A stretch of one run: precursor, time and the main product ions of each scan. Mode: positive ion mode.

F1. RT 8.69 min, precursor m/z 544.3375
|| m/z || Abundance ||
|| 544.3394 || 100 ||
|| 542.8015 || 10 ||
|| 541.3245 || 7 ||
|| 507.4945 || 14 ||
|| 498.9942 || 15 ||
|| 486.2724 || 17 ||
|| 485.2652 || 84 ||
|| 475.2123 || 13 ||
|| 459.2480 || 12 ||
|| 441.2370 || 10 ||
|| 340.2891 || 7 ||
|| 339.2904 || 17 ||
|| 249.0149 || 7 ||
|| 210.9734 || 8 ||
|| 207.9993 || 8 ||
|| 184.0737 || 13 ||
|| 146.9822 || 20 ||
|| 104.1052 || 21 ||

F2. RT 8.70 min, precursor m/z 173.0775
|| m/z || Abundance ||
|| 173.0771 || 100 ||
|| 156.9660 || 13 ||
|| 154.9669 || 5 ||
|| 151.9472 || 9 ||
|| 150.0118 || 5 ||
|| 149.9410 || 15 ||
|| 149.9153 || 4 ||
|| 146.0971 || 14 ||
|| 138.9637 || 5 ||
|| 138.0265 || 7 ||
|| 132.9241 || 4 ||
|| 132.0017 || 8 ||
|| 131.9270 || 9 ||
|| 126.9651 || 5 ||
|| 122.9961 || 7 ||
|| 118.0583 || 5 ||
|| 91.0543 || 7 ||

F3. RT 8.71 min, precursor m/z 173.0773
|| m/z || Abundance ||
|| 173.0764 || 100 ||
|| 155.9715 || 6 ||
|| 153.9520 || 7 ||
|| 150.9391 || 8 ||
|| 150.0119 || 14 ||
|| 149.9593 || 7 ||
|| 149.9399 || 20 ||
|| 147.9441 || 5 ||
|| 138.0601 || 9 ||
|| 137.9620 || 4 ||
|| 132.9569 || 12 ||
|| 132.0833 || 6 ||
|| 131.9298 || 12 ||
|| 102.0488 || 6 ||
|| 90.9431 || 6 ||
|| 88.8636 || 8 ||

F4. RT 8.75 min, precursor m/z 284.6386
|| m/z || Abundance ||
|| 283.1134 || 29 ||
|| 260.0871 || 20 ||
|| 259.9120 || 33 ||
|| 247.2295 || 40 ||
|| 245.0901 || 25 ||
|| 236.8826 || 18 ||
|| 234.9705 || 19 ||
|| 234.8115 || 19 ||
|| 232.0947 || 19 ||
|| 226.8442 || 27 ||
|| 214.9558 || 19 ||
|| 210.9648 || 28 ||
|| 172.9538 || 36 ||
|| 167.0697 || 19 ||
|| 154.9398 || 60 ||
|| 136.9311 || 100 ||
|| 112.9769 || 26 ||
|| 83.0803 || 30 ||

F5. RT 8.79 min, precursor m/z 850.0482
|| m/z || Abundance ||
|| 850.0540 || 48 ||
|| 847.1088 || 5 ||
|| 809.0021 || 15 ||
|| 807.9995 || 100 ||
|| 807.9290 || 5 ||
|| 788.4777 || 4 ||
|| 762.2557 || 4 ||
|| 675.9810 || 7 ||
|| 655.9722 || 4 ||
|| 599.1556 || 4 ||
|| 563.9597 || 6 ||
|| 543.9474 || 5 ||
|| 505.6866 || 4 ||
|| 422.0278 || 4 ||
|| 320.9192 || 5 ||
|| 256.1104 || 5 ||
|| 236.9615 || 5 ||
|| 223.9937 || 4 ||

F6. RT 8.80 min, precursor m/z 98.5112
|| m/z || Abundance ||
|| 97.0091 || 99 ||
|| 96.0066 || 71 ||
|| 88.0025 || 100 ||
|| 87.0057 || 67 ||
|| 77.9950 || 37 ||

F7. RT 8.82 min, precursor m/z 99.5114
|| m/z || Abundance ||
|| 98.0076 || 15 ||
|| 97.0105 || 100 ||
|| 96.0099 || 42 ||
|| 92.9856 || 15 ||
|| 91.9890 || 13 ||
|| 88.0023 || 32 ||
|| 87.0054 || 13 ||
|| 77.9984 || 13 ||
|| 74.9384 || 11 ||

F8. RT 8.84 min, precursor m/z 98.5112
|| m/z || Abundance ||
|| 97.0087 || 55 ||
|| 96.0077 || 48 ||
|| 95.0098 || 17 ||
|| 88.0215 || 23 ||
|| 88.0021 || 23 ||
|| 87.0024 || 100 ||
|| 82.9948 || 21 ||
|| 78.9891 || 22 ||
|| 77.9972 || 23 ||

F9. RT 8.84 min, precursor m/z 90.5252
|| m/z || Abundance ||
|| 88.0219 || 100 ||
|| 88.0039 || 28 ||
|| 87.0033 || 73 ||
|| 79.0194 || 52 ||
|| 78.9990 || 17 ||
|| 77.9936 || 28 ||

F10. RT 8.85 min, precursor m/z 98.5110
|| m/z || Abundance ||
|| 97.0106 || 32 ||
|| 96.0108 || 51 ||
|| 88.0236 || 18 ||
|| 88.0081 || 20 ||
|| 87.0039 || 100 ||
|| 77.9987 || 36 ||

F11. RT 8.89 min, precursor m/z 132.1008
|| m/z || Abundance ||
|| 132.0995 || 100 ||
|| 121.9628 || 6 ||
|| 120.0225 || 15 ||
|| 118.9626 || 5 ||
|| 115.9634 || 5 ||
|| 113.9596 || 6 ||
|| 112.0082 || 9 ||
|| 111.0202 || 28 ||
|| 106.0170 || 7 ||
|| 97.0629 || 4 ||
|| 97.0305 || 6 ||
|| 95.0453 || 5 ||
|| 93.0015 || 3 ||
|| 90.0091 || 5 ||
|| 89.9025 || 4 ||
|| 87.0998 || 8 ||
|| 86.0963 || 49 ||

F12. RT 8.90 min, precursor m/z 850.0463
|| m/z || Abundance ||
|| 850.0480 || 39 ||
|| 847.5657 || 5 ||
|| 810.0091 || 4 ||
|| 809.0010 || 16 ||
|| 808.0021 || 100 ||
|| 807.8718 || 6 ||
|| 693.9954 || 6 ||
|| 675.9893 || 6 ||
|| 655.9711 || 4 ||
|| 561.9451 || 3 ||
|| 543.9590 || 10 ||
|| 523.9449 || 5 ||
|| 456.7027 || 3 ||
|| 404.9229 || 4 ||
|| 339.9446 || 8 ||
|| 249.8944 || 4 ||
|| 245.9346 || 4 ||
|| 175.9880 || 6 ||

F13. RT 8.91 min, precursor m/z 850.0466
|| m/z || Abundance ||
|| 850.0460 || 51 ||
|| 810.0166 || 5 ||
|| 809.0081 || 10 ||
|| 807.9995 || 100 ||
|| 731.7415 || 3 ||
|| 703.9628 || 3 ||
|| 675.9833 || 7 ||
|| 675.9368 || 3 ||
|| 655.9799 || 3 ||
|| 603.3372 || 4 ||
|| 591.5212 || 5 ||
|| 563.2613 || 4 ||
|| 451.9646 || 3 ||
|| 347.1844 || 3 ||
|| 299.9346 || 5 ||
|| 247.9302 || 3 ||
|| 225.9300 || 4 ||

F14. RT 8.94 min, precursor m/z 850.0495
|| m/z || Abundance ||
|| 850.0465 || 51 ||
|| 808.9964 || 18 ||
|| 807.9983 || 100 ||
|| 695.9832 || 7 ||
|| 676.9737 || 5 ||
|| 675.9927 || 10 ||
|| 670.8193 || 5 ||
|| 610.6837 || 5 ||
|| 605.0175 || 5 ||
|| 563.9637 || 8 ||
|| 543.9619 || 8 ||
|| 522.2551 || 5 ||
|| 359.9422 || 6 ||
|| 337.9165 || 5 ||
|| 337.1829 || 5 ||
|| 248.9164 || 5 ||
|| 184.0711 || 8 ||
|| 107.9293 || 5 ||

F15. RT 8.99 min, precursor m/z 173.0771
|| m/z || Abundance ||
|| 173.0765 || 100 ||
|| 167.9559 || 5 ||
|| 158.0119 || 9 ||
|| 156.8800 || 4 ||
|| 150.0142 || 7 ||
|| 149.9417 || 8 ||
|| 137.9620 || 6 ||
|| 133.9236 || 5 ||
|| 132.8846 || 7 ||
|| 131.9260 || 20 ||
|| 130.0638 || 5 ||
|| 115.9599 || 4 ||
|| 110.1032 || 8 ||
|| 83.0284 || 8 ||

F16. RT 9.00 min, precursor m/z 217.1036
|| m/z || Abundance ||
|| 217.1022 || 100 ||
|| 210.8771 || 5 ||
|| 205.8704 || 5 ||
|| 193.0090 || 5 ||
|| 189.0960 || 6 ||
|| 179.0408 || 9 ||
|| 174.9540 || 11 ||
|| 170.0514 || 5 ||
|| 158.0168 || 8 ||
|| 156.9916 || 7 ||
|| 156.8760 || 5 ||
|| 155.9747 || 6 ||
|| 135.9241 || 11 ||
|| 133.9264 || 11 ||
|| 131.9701 || 9 ||
|| 115.9658 || 5 ||
|| 99.9675 || 6 ||
|| 91.0540 || 9 ||

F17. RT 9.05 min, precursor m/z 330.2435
|| m/z || Abundance ||
|| 330.2419 || 100 ||
|| 320.8224 || 10 ||
|| 313.2209 || 11 ||
|| 309.1473 || 8 ||
|| 307.1899 || 7 ||
|| 285.2454 || 11 ||
|| 284.2437 || 14 ||
|| 277.9136 || 9 ||
|| 265.9251 || 9 ||
|| 264.8925 || 7 ||
|| 241.1987 || 11 ||
|| 240.2687 || 12 ||
|| 235.8821 || 7 ||
|| 219.9967 || 7 ||
|| 115.0598 || 7 ||
|| 109.1084 || 10 ||
|| 77.0062 || 9 ||
|| 76.0188 || 10 ||

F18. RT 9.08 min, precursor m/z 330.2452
|| m/z || Abundance ||
|| 330.2445 || 100 ||
|| 314.2192 || 3 ||
|| 307.6638 || 3 ||
|| 288.7188 || 4 ||
|| 285.2451 || 4 ||
|| 284.2394 || 6 ||
|| 282.8983 || 5 ||
|| 253.1992 || 3 ||
|| 247.0924 || 4 ||
|| 243.2199 || 3 ||
|| 241.1979 || 4 ||
|| 240.2652 || 5 ||
|| 235.9620 || 3 ||
|| 226.2544 || 6 ||
|| 210.9331 || 4 ||
|| 191.0185 || 4 ||
|| 183.1317 || 3 ||
|| 109.0984 || 5 ||

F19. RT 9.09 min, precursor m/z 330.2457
|| m/z || Abundance ||
|| 330.2445 || 100 ||
|| 325.6926 || 4 ||
|| 302.8879 || 4 ||
|| 287.9229 || 4 ||
|| 284.2404 || 14 ||
|| 240.2675 || 7 ||
|| 240.0957 || 14 ||
|| 227.2592 || 8 ||
|| 226.2475 || 18 ||
|| 224.2392 || 6 ||
|| 214.9621 || 4 ||
|| 196.8826 || 4 ||
|| 184.0610 || 6 ||
|| 179.9918 || 4 ||
|| 95.0834 || 6 ||
|| 88.0293 || 4 ||
|| 87.0268 || 4 ||
|| 81.0730 || 4 ||

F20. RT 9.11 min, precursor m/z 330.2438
|| m/z || Abundance ||
|| 330.2452 || 100 ||
|| 313.2126 || 14 ||
|| 294.9242 || 7 ||
|| 288.9188 || 7 ||
|| 288.3073 || 7 ||
|| 284.2476 || 12 ||
|| 240.0965 || 11 ||
|| 235.0433 || 9 ||
|| 231.1228 || 8 ||
|| 228.2579 || 8 ||
|| 226.2538 || 14 ||
|| 176.0265 || 7 ||
|| 155.1784 || 6 ||
|| 145.0287 || 7 ||
|| 140.9969 || 7 ||
|| 137.0897 || 6 ||
|| 109.0960 || 8 ||
|| 77.0066 || 8 ||

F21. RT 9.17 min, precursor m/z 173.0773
|| m/z || Abundance ||
|| 173.0780 || 100 ||
|| 166.9541 || 6 ||
|| 153.9609 || 6 ||
|| 151.9443 || 7 ||
|| 151.0054 || 4 ||
|| 150.9640 || 10 ||
|| 150.0126 || 6 ||
|| 149.9614 || 7 ||
|| 149.9365 || 15 ||
|| 132.9574 || 7 ||
|| 131.9278 || 13 ||
|| 128.1020 || 7 ||
|| 125.9619 || 5 ||
|| 109.0653 || 4 ||

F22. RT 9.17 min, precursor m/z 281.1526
|| m/z || Abundance ||
|| 279.1439 || 30 ||
|| 270.1453 || 56 ||
|| 265.1036 || 24 ||
|| 256.9937 || 28 ||
|| 234.9240 || 26 ||
|| 229.1791 || 27 ||
|| 228.9800 || 34 ||
|| 213.9413 || 25 ||
|| 210.9681 || 33 ||
|| 198.9123 || 25 ||
|| 196.9809 || 22 ||
|| 169.1631 || 26 ||
|| 156.8966 || 50 ||
|| 149.0260 || 55 ||
|| 147.9892 || 33 ||
|| 136.9293 || 100 ||
|| 118.9169 || 24 ||
|| 91.0572 || 32 ||

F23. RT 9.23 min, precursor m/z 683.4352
|| m/z || Abundance ||
|| 683.4357 || 100 ||
|| 681.2338 || 8 ||
|| 680.4077 || 5 ||
|| 680.2671 || 10 ||
|| 547.3500 || 6 ||
|| 546.3561 || 15 ||
|| 540.3809 || 8 ||
|| 539.3775 || 9 ||
|| 488.3351 || 6 ||
|| 401.1078 || 5 ||
|| 357.9057 || 5 ||
|| 307.2987 || 5 ||
|| 307.0440 || 4 ||
|| 194.9242 || 6 ||
|| 193.1102 || 6 ||
|| 184.1064 || 6 ||
|| 184.0740 || 5 ||
|| 104.1063 || 10 ||

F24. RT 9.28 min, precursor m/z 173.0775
|| m/z || Abundance ||
|| 173.0777 || 100 ||
|| 155.9721 || 6 ||
|| 153.9558 || 7 ||
|| 151.9405 || 4 ||
|| 149.9470 || 10 ||
|| 144.9722 || 5 ||
|| 140.9531 || 9 ||
|| 133.9305 || 11 ||
|| 132.9574 || 9 ||
|| 131.9295 || 20 ||
|| 108.9582 || 5 ||
|| 88.9522 || 7 ||

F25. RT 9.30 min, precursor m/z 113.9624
|| m/z || Abundance ||
|| 113.9614 || 100 ||
|| 110.0162 || 17 ||
|| 103.9609 || 22 ||
|| 100.9349 || 10 ||
|| 99.0076 || 15 ||
|| 91.0003 || 17 ||
|| 90.9590 || 21 ||
|| 90.9442 || 9 ||
|| 90.0183 || 13 ||
|| 90.0016 || 35 ||
|| 80.9928 || 15 ||

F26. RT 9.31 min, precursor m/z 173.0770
|| m/z || Abundance ||
|| 173.0780 || 100 ||
|| 167.9684 || 5 ||
|| 149.9390 || 10 ||
|| 145.0235 || 6 ||
|| 142.9554 || 4 ||
|| 133.9180 || 3 ||
|| 133.8957 || 4 ||
|| 132.8887 || 3 ||
|| 131.9286 || 12 ||
|| 131.9119 || 3 ||
|| 131.0453 || 4 ||
|| 128.1053 || 5 ||
|| 93.0693 || 5 ||

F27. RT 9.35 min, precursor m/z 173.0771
|| m/z || Abundance ||
|| 173.0780 || 100 ||
|| 171.0638 || 6 ||
|| 167.9670 || 6 ||
|| 153.9586 || 6 ||
|| 151.9388 || 5 ||
|| 150.0104 || 11 ||
|| 149.9436 || 8 ||
|| 137.9644 || 4 ||
|| 133.9247 || 6 ||
|| 132.9325 || 6 ||
|| 132.0001 || 7 ||
|| 131.9326 || 6 ||
|| 131.8968 || 5 ||
|| 100.9319 || 7 ||
|| 98.9772 || 6 ||
|| 97.9927 || 6 ||

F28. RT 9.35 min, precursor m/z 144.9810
|| m/z || Abundance ||
|| 123.9499 || 12 ||
|| 121.9647 || 100 ||
|| 117.9723 || 12 ||
|| 117.9558 || 11 ||
|| 116.1059 || 16 ||
|| 102.9406 || 9 ||

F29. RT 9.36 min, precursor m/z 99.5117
|| m/z || Abundance ||
|| 98.0095 || 26 ||
|| 97.0081 || 79 ||
|| 96.0086 || 29 ||
|| 89.0000 || 15 ||
|| 88.0042 || 93 ||
|| 87.0027 || 100 ||
|| 82.9974 || 14 ||
|| 78.9974 || 23 ||
|| 77.9992 || 39 ||

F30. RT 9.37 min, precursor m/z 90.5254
|| m/z || Abundance ||
|| 89.0010 || 14 ||
|| 88.0239 || 43 ||
|| 88.0036 || 39 ||
|| 87.0036 || 100 ||
|| 78.0006 || 5 ||

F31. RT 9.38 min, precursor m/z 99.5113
|| m/z || Abundance ||
|| 97.9940 || 8 ||
|| 97.0089 || 100 ||
|| 96.0077 || 20 ||
|| 93.0017 || 9 ||
|| 91.0255 || 11 ||
|| 89.0013 || 16 ||
|| 88.0236 || 4 ||
|| 88.0028 || 24 ||
|| 87.0030 || 61 ||
|| 78.9978 || 5 ||
|| 77.9984 || 17 ||

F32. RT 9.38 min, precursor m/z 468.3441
|| m/z || Abundance ||
|| 468.3441 || 73 ||
|| 466.3305 || 100 ||
|| 457.8156 || 7 ||
|| 451.3600 || 11 ||
|| 450.3436 || 7 ||
|| 448.3123 || 14 ||
|| 426.3118 || 8 ||
|| 425.2995 || 14 ||
|| 353.1793 || 8 ||
|| 312.3202 || 11 ||
|| 295.3192 || 10 ||
|| 294.3138 || 16 ||
|| 284.1823 || 10 ||
|| 283.1732 || 33 ||
|| 239.1470 || 14 ||
|| 134.0938 || 9 ||
|| 98.9819 || 11 ||
|| 89.0594 || 16 ||

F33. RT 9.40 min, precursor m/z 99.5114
|| m/z || Abundance ||
|| 98.0055 || 21 ||
|| 97.0093 || 100 ||
|| 96.0045 || 15 ||
|| 91.0024 || 14 ||
|| 89.0019 || 22 ||
|| 88.0234 || 9 ||
|| 88.0015 || 22 ||
|| 87.0031 || 26 ||
|| 83.0841 || 8 ||
|| 79.0166 || 15 ||
|| 78.9978 || 23 ||
|| 77.9952 || 11 ||
|| 74.9394 || 7 ||

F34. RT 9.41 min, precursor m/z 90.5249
|| m/z || Abundance ||
|| 88.0214 || 99 ||
|| 88.0031 || 79 ||
|| 87.0027 || 100 ||
|| 79.0175 || 50 ||
|| 78.9986 || 34 ||

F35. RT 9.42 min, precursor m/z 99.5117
|| m/z || Abundance ||
|| 98.0064 || 72 ||
|| 97.0084 || 100 ||
|| 96.0112 || 17 ||
|| 92.9936 || 14 ||
|| 89.0015 || 42 ||
|| 88.0029 || 54 ||
|| 87.0008 || 36 ||
|| 78.9970 || 18 ||
|| 77.9998 || 13 ||

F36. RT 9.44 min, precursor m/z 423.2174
|| m/z || Abundance ||
|| 423.2162 || 100 ||
|| 421.1978 || 3 ||
|| 381.1771 || 4 ||
|| 380.1554 || 2 ||
|| 379.1583 || 3 ||
|| 371.2670 || 3 ||
|| 366.1515 || 4 ||
|| 338.1597 || 3 ||
|| 332.1687 || 5 ||
|| 331.1671 || 6 ||
|| 289.1185 || 7 ||
|| 288.1126 || 10 ||
|| 244.1007 || 3 ||
|| 239.1172 || 3 ||
|| 184.0997 || 4 ||
|| 184.0744 || 3 ||
|| 183.0912 || 10 ||
|| 168.0797 || 2 ||

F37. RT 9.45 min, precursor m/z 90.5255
|| m/z || Abundance ||
|| 88.1226 || 10 ||
|| 88.1093 || 9 ||
|| 88.0232 || 81 ||
|| 88.0035 || 100 ||
|| 87.0043 || 69 ||
|| 83.9964 || 10 ||
|| 79.0171 || 33 ||
|| 78.9976 || 19 ||
|| 77.9989 || 34 ||

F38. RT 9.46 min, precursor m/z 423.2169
|| m/z || Abundance ||
|| 423.2143 || 100 ||
|| 421.3324 || 5 ||
|| 421.2029 || 6 ||
|| 401.7728 || 6 ||
|| 394.1708 || 8 ||
|| 389.2564 || 10 ||
|| 380.2639 || 11 ||
|| 371.7652 || 6 ||
|| 288.1097 || 12 ||
|| 286.1490 || 8 ||
|| 260.1164 || 12 ||
|| 240.0306 || 6 ||
|| 184.0983 || 7 ||
|| 184.0716 || 8 ||
|| 183.0897 || 12 ||
|| 169.0818 || 6 ||
|| 155.0118 || 8 ||
|| 115.0733 || 5 ||

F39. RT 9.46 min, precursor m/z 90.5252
|| m/z || Abundance ||
|| 88.0233 || 16 ||
|| 88.0022 || 30 ||
|| 87.0037 || 100 ||
|| 79.0170 || 20 ||
|| 78.0004 || 24 ||

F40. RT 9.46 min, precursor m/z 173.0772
|| m/z || Abundance ||
|| 173.0785 || 100 ||
|| 155.9461 || 7 ||
|| 155.1451 || 9 ||
|| 154.9641 || 4 ||
|| 151.9409 || 7 ||
|| 149.9379 || 23 ||
|| 144.9770 || 8 ||
|| 133.9254 || 6 ||
|| 131.9279 || 16 ||
|| 125.9630 || 8 ||
|| 123.0425 || 9 ||
|| 86.0962 || 8 ||

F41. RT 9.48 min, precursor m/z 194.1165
|| m/z || Abundance ||
|| 194.1191 || 100 ||
|| 158.9638 || 15 ||
|| 142.8981 || 8 ||
|| 135.0429 || 22 ||
|| 134.8818 || 7 ||
|| 134.0639 || 10 ||
|| 133.9260 || 6 ||
|| 118.9573 || 6 ||
|| 109.9889 || 5 ||
|| 108.9815 || 9 ||

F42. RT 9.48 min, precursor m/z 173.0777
|| m/z || Abundance ||
|| 173.0767 || 100 ||
|| 149.9266 || 9 ||
|| 142.9676 || 8 ||
|| 133.9279 || 9 ||
|| 132.9685 || 6 ||
|| 131.9265 || 30 ||
|| 121.0421 || 8 ||
|| 109.0988 || 6 ||

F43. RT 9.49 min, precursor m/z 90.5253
|| m/z || Abundance ||
|| 88.0224 || 100 ||
|| 88.0045 || 85 ||
|| 87.0026 || 41 ||
|| 82.9961 || 19 ||
|| 79.0789 || 24 ||
|| 79.0195 || 41 ||
|| 77.9992 || 21 ||

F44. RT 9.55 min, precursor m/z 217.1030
|| m/z || Abundance ||
|| 217.1042 || 100 ||
|| 195.9608 || 9 ||
|| 192.9668 || 6 ||
|| 189.1158 || 8 ||
|| 182.9496 || 11 ||
|| 178.9453 || 8 ||
|| 176.9549 || 7 ||
|| 174.9567 || 24 ||
|| 173.9570 || 7 ||
|| 171.9953 || 7 ||
|| 167.0722 || 7 ||
|| 159.0029 || 9 ||
|| 153.9344 || 15 ||
|| 151.9411 || 10 ||
|| 136.9213 || 7 ||
|| 135.9249 || 13 ||
|| 133.9307 || 17 ||
|| 89.0616 || 11 ||

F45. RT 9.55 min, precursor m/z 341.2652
|| m/z || Abundance ||
|| 339.2878 || 100 ||
|| 312.8940 || 60 ||
|| 301.1405 || 50 ||
|| 298.9572 || 52 ||
|| 294.9696 || 67 ||
|| 275.9225 || 62 ||
|| 264.2664 || 57 ||
|| 253.1326 || 87 ||
|| 252.8948 || 47 ||
|| 213.0579 || 65 ||
|| 210.9249 || 62 ||
|| 203.0641 || 80 ||
|| 199.0249 || 52 ||
|| 184.0755 || 65 ||
|| 164.9203 || 92 ||
|| 109.0998 || 85 ||
|| 95.0865 || 70 ||
|| 86.0939 || 70 ||

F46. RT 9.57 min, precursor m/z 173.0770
|| m/z || Abundance ||
|| 173.0761 || 100 ||
|| 167.9705 || 10 ||
|| 149.9550 || 7 ||
|| 149.9177 || 6 ||
|| 143.9705 || 5 ||
|| 133.9307 || 6 ||
|| 132.9563 || 5 ||
|| 132.8817 || 10 ||
|| 131.9290 || 21 ||
|| 119.9748 || 6 ||
|| 113.9426 || 4 ||
|| 84.9568 || 10 ||

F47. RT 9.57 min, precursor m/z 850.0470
|| m/z || Abundance ||
|| 850.0491 || 30 ||
|| 847.4695 || 5 ||
|| 815.6703 || 5 ||
|| 809.0012 || 17 ||
|| 808.0012 || 100 ||
|| 807.8979 || 7 ||
|| 800.3226 || 5 ||
|| 686.3552 || 5 ||
|| 675.9848 || 12 ||
|| 655.9669 || 5 ||
|| 629.1302 || 5 ||
|| 563.9713 || 4 ||
|| 506.5949 || 5 ||
|| 429.2921 || 5 ||
|| 299.9302 || 5 ||
|| 185.0774 || 4 ||
|| 184.0684 || 8 ||
|| 173.9938 || 7 ||

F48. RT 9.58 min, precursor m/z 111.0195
|| m/z || Abundance ||
|| 109.0188 || 28 ||
|| 106.0132 || 35 ||
|| 101.0091 || 7 ||
|| 100.0142 || 43 ||
|| 99.0132 || 22 ||
|| 98.0047 || 9 ||
|| 97.0928 || 7 ||
|| 97.0324 || 7 ||
|| 97.0078 || 100 ||
|| 96.0098 || 17 ||
|| 89.0024 || 16 ||
|| 88.0037 || 90 ||
|| 87.0032 || 67 ||
|| 83.9969 || 8 ||
|| 82.0467 || 7 ||
|| 81.0714 || 7 ||
|| 78.9959 || 17 ||
|| 77.9970 || 10 ||

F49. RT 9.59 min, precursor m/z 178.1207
|| m/z || Abundance ||
|| 178.1191 || 100 ||
|| 171.9462 || 3 ||
|| 169.9542 || 6 ||
|| 164.0791 || 11 ||
|| 159.9672 || 4 ||
|| 155.9714 || 6 ||
|| 153.9350 || 8 ||
|| 140.9979 || 6 ||
|| 137.9181 || 5 ||
|| 135.9259 || 7 ||
|| 119.0462 || 12 ||
|| 94.8952 || 5 ||

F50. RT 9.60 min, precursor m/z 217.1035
|| m/z || Abundance ||
|| 217.1030 || 100 ||
|| 204.1066 || 6 ||
|| 176.9523 || 5 ||
|| 176.1168 || 10 ||
|| 175.9540 || 8 ||
|| 174.9684 || 6 ||
|| 174.9506 || 5 ||
|| 158.0025 || 8 ||
|| 157.0219 || 6 ||
|| 151.9440 || 14 ||
|| 146.0616 || 8 ||
|| 135.9684 || 7 ||
|| 134.9653 || 6 ||
|| 134.9228 || 8 ||
|| 133.9631 || 5 ||
|| 133.9314 || 21 ||
|| 121.0660 || 8 ||
|| 99.0428 || 6 ||

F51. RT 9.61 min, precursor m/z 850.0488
|| m/z || Abundance ||
|| 850.0494 || 35 ||
|| 846.6581 || 4 ||
|| 843.6562 || 5 ||
|| 823.7980 || 7 ||
|| 809.0034 || 17 ||
|| 808.0010 || 100 ||
|| 680.8214 || 4 ||
|| 675.9986 || 11 ||
|| 655.9602 || 4 ||
|| 599.2991 || 4 ||
|| 564.8124 || 4 ||
|| 563.9548 || 7 ||
|| 543.9648 || 4 ||
|| 298.1104 || 4 ||
|| 261.1698 || 4 ||
|| 248.9147 || 5 ||
|| 203.0791 || 4 ||
|| 184.0737 || 7 ||

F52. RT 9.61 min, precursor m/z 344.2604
|| m/z || Abundance ||
|| 344.2619 || 100 ||
|| 342.2534 || 6 ||
|| 300.2493 || 6 ||
|| 298.2574 || 27 ||
|| 297.2095 || 6 ||
|| 296.2300 || 7 ||
|| 265.2668 || 8 ||
|| 264.2695 || 12 ||
|| 258.1978 || 6 ||
|| 256.2472 || 6 ||
|| 241.2769 || 6 ||
|| 240.2690 || 14 ||
|| 163.0584 || 6 ||
|| 101.0408 || 6 ||
|| 87.0250 || 7 ||
|| 86.9875 || 9 ||
|| 85.1036 || 8 ||
|| 83.0862 || 6 ||

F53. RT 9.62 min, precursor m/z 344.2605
|| m/z || Abundance ||
|| 344.2622 || 100 ||
|| 327.2352 || 26 ||
|| 299.2571 || 8 ||
|| 298.2485 || 11 ||
|| 274.8835 || 7 ||
|| 264.2644 || 11 ||
|| 241.2840 || 11 ||
|| 240.2708 || 19 ||
|| 239.0726 || 7 ||
|| 229.0735 || 11 ||
|| 224.0839 || 8 ||
|| 199.9976 || 7 ||
|| 189.9018 || 9 ||
|| 163.9051 || 9 ||
|| 163.0747 || 13 ||
|| 151.9406 || 7 ||
|| 135.0045 || 8 ||
|| 123.1060 || 8 ||

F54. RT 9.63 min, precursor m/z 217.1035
|| m/z || Abundance ||
|| 217.1008 || 100 ||
|| 210.8691 || 8 ||
|| 195.0206 || 11 ||
|| 194.9856 || 10 ||
|| 186.0244 || 7 ||
|| 176.9503 || 7 ||
|| 170.9746 || 12 ||
|| 159.0082 || 11 ||
|| 151.9418 || 10 ||
|| 151.9205 || 15 ||
|| 143.9527 || 11 ||
|| 140.0001 || 15 ||
|| 135.9262 || 16 ||
|| 134.9268 || 10 ||
|| 133.9275 || 18 ||
|| 110.9109 || 8 ||
|| 98.9796 || 10 ||
|| 97.9897 || 8 ||

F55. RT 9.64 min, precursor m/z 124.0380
|| m/z || Abundance ||
|| 124.0378 || 100 ||
|| 120.0273 || 3 ||
|| 119.9615 || 1 ||
|| 115.9594 || 1 ||
|| 113.9628 || 4 ||
|| 80.0479 || 2 ||
|| 78.0328 || 2 ||

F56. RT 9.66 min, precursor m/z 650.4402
|| m/z || Abundance ||
|| 650.4415 || 50 ||
|| 185.0777 || 4 ||
|| 184.0722 || 100 ||

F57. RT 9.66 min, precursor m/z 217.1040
|| m/z || Abundance ||
|| 217.1024 || 100 ||
|| 192.9637 || 5 ||
|| 177.0098 || 9 ||
|| 176.9524 || 7 ||
|| 176.0392 || 7 ||
|| 174.9451 || 4 ||
|| 166.1147 || 6 ||
|| 158.0107 || 5 ||
|| 153.9346 || 5 ||
|| 151.9371 || 3 ||
|| 145.9631 || 4 ||
|| 136.9289 || 5 ||
|| 133.9485 || 4 ||
|| 133.9287 || 7 ||
|| 121.0989 || 7 ||

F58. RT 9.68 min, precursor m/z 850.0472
|| m/z || Abundance ||
|| 850.0504 || 47 ||
|| 847.4723 || 9 ||
|| 846.4761 || 6 ||
|| 808.9984 || 32 ||
|| 808.0022 || 100 ||
|| 675.9818 || 13 ||
|| 655.9755 || 7 ||
|| 563.9673 || 6 ||
|| 543.9669 || 7 ||
|| 542.5090 || 7 ||
|| 536.1803 || 5 ||
|| 359.0886 || 7 ||
|| 319.9348 || 12 ||
|| 236.9528 || 7 ||
|| 190.1091 || 5 ||
|| 184.0674 || 13 ||
|| 172.1103 || 5 ||
|| 104.1100 || 6 ||

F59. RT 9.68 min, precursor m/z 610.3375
|| m/z || Abundance ||
|| 610.3431 || 26 ||
|| 608.3950 || 81 ||
|| 592.3149 || 12 ||
|| 554.0584 || 12 ||
|| 531.1411 || 12 ||
|| 469.3773 || 12 ||
|| 468.3737 || 26 ||
|| 467.3706 || 100 ||
|| 458.1022 || 11 ||
|| 426.3215 || 40 ||
|| 425.3233 || 78 ||
|| 421.7990 || 12 ||
|| 371.9962 || 11 ||
|| 341.3084 || 14 ||
|| 313.2657 || 15 ||
|| 198.1402 || 13 ||
|| 155.0099 || 15 ||
|| 128.0677 || 12 ||

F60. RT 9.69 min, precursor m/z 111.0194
|| m/z || Abundance ||
|| 109.0182 || 20 ||
|| 106.0135 || 30 ||
|| 105.0131 || 6 ||
|| 104.0271 || 8 ||
|| 100.0371 || 8 ||
|| 100.0123 || 23 ||
|| 99.0122 || 29 ||
|| 98.0144 || 7 ||
|| 97.0093 || 75 ||
|| 96.0092 || 15 ||
|| 89.1253 || 6 ||
|| 88.0246 || 9 ||
|| 88.0033 || 100 ||
|| 87.0037 || 63 ||
|| 84.0030 || 8 ||
|| 79.0183 || 23 ||
|| 78.9986 || 17 ||
|| 77.9982 || 11 ||

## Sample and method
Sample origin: Mus musculus
MS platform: maXis
Sample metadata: health: autism spectrum disorder model
Dataset: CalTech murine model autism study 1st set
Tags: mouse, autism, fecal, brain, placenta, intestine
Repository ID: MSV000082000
